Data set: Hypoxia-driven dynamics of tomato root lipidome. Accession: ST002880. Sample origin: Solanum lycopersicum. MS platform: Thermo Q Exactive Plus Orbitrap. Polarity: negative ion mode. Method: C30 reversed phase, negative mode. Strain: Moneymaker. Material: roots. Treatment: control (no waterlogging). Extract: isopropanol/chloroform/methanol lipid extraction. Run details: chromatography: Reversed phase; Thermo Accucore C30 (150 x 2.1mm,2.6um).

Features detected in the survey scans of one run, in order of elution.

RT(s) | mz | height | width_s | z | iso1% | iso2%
1910 | 112.9803 | 3.2e5 | 24 | - | - | -
1910 | 232.9865 | 1.9e5 | 554 | - | - | -
1910 | 313.9715 | 7.9e4 | 181 | - | - | -
1912 | 121.0282 | 3.1e5 | 586 | - | - | -
1915 | 528.8748 | 8.5e4 | 202 | - | - | -
1918 | 112.9454 | 2.9e5 | 16 | - | - | -
1918 | 407.1691 | 2.5e5 | 477 | - | - | -
1918 | 658.3361 | 6.2e4 | 28 | - | - | -
1921 | 611.5613 | 6.6e4 | 347 | - | - | -
1923 | 112.9805 | 2.9e5 | 28 | - | - | -
1926 | 158.8921 | 7.9e4 | 26 | - | - | -
1928 | 527.8739 | 1.8e5 | 334 | - | - | -
1930 | 112.9803 | 3.1e5 | 29 | - | - | -
1930 | 145.0860 | 1.8e5 | 877 | - | - | -
1934 | 113.0229 | 3.9e5 | 10 | - | - | -
1934 | 158.8922 | 8.0e4 | 13 | - | - | -
1938 | 112.9976 | 8.0e4 | 23 | - | - | -
1939 | 100.9322 | 5.4e5 | 81 | - | - | -
1939 | 112.9459 | 3.0e5 | 19 | - | - | -
1943 | 176.9125 | 1.7e5 | 7 | - | - | -
1947 | 158.8920 | 9.2e4 | 11 | - | - | -
1947 | 127.0025 | 6.1e4 | 75 | - | - | -
1949 | 112.9805 | 3.3e5 | 28 | - | - | -
1956 | 459.8866 | 1.5e5 | 308 | - | - | -
1956 | 112.9955 | 6.1e4 | 41 | - | - | -
1959 | 132.9223 | 6.2e5 | 6 | - | - | -
1962 | 112.9804 | 3.4e5 | 31 | - | - | -
1962 | 207.8363 | 2.2e5 | 444 | - | - | -
1962 | 225.8971 | 6.2e4 | 153 | - | - | -
1964 | 132.9223 | 6.6e5 | 11 | - | - | -
1965 | 100.9447 | 7.0e4 | 520 | - | - | -
1969 | 112.9448 | 3.0e5 | 28 | - | - | -
1973 | 368.9618 | 7.7e4 | 354 | - | - | -
1977 | 112.9806 | 3.1e5 | 28 | - | - | -
1986 | 158.8922 | 9.3e4 | 36 | - | - | -
1991 | 112.9805 | 3.2e5 | 23 | - | - | -
1993 | 112.9458 | 3.1e5 | 8 | - | - | -
1993 | 112.9726 | 7.8e4 | 31 | - | - | -
1998 | 113.0230 | 3.9e5 | 8 | - | - | -
1999 | 132.9223 | 6.5e5 | 29 | - | - | -
